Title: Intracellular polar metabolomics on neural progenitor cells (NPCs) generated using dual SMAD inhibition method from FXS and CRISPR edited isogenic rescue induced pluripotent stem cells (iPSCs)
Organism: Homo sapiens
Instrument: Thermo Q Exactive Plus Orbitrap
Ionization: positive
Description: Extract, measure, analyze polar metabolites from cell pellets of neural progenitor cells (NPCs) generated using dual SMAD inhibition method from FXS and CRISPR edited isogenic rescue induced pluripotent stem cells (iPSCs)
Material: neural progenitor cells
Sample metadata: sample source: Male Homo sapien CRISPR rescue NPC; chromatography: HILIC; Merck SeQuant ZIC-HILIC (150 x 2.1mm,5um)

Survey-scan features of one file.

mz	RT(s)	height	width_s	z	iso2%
319.072	579	5.3e5	13	-	-
160.043	579	2.2e5	17	-	-
462.066	579	2.2e5	14	-	-
476.827	579	8.3e4	16	-	-
192.065	579	5.4e4	16	-	-
262.139	581	8.6e4	19	-	-
482.996	581	7.3e4	14	-	-
500.023	581	6.4e4	9	-	-
134.118	581	5.5e4	24	-	-
304.161	581	5.5e4	14	-	-
358.876	581	5.2e4	14	-	-
396.860	582	1.2e5	19	-	-
243.026	582	9.1e4	20	-	-
147.084	582	5.6e4	21	-	-
154.050	582	4.9e4	13	-	-
176.071	582	4.6e4	20	-	-
112.051	584	4.1e5	14	-	-
389.131	584	2.7e5	10	-	-
164.092	584	1.1e5	41	-	-
278.994	584	9.5e4	16	-	-
132.115	584	9.0e4	19	-	-
504.965	584	5.2e4	9	-	-
208.133	584	5.1e4	24	-	-
251.102	584	4.3e4	17	-	-
195.076	584	4.0e4	9	-	-
110.060	585	6.2e5	61	1	-
104.103	585	2.0e5	6	-	-
273.037	585	1.3e5	13	-	-
316.894	585	1.1e5	20	-	-
258.662	585	9.2e4	20	-	-
248.113	585	8.4e4	56	-	-
81.034	585	6.4e4	34	-	-
169.133	585	5.2e4	11	-	-
140.126	585	4.4e4	13	-	-
182.165	585	4.0e4	11	-	-
172.133	585	3.8e4	6	-	-
170.081	587	2.3e5	59	-	-
456.840	587	8.1e4	20	-	-
219.005	587	7.0e4	7	-	-
112.095	587	5.5e4	36	-	-
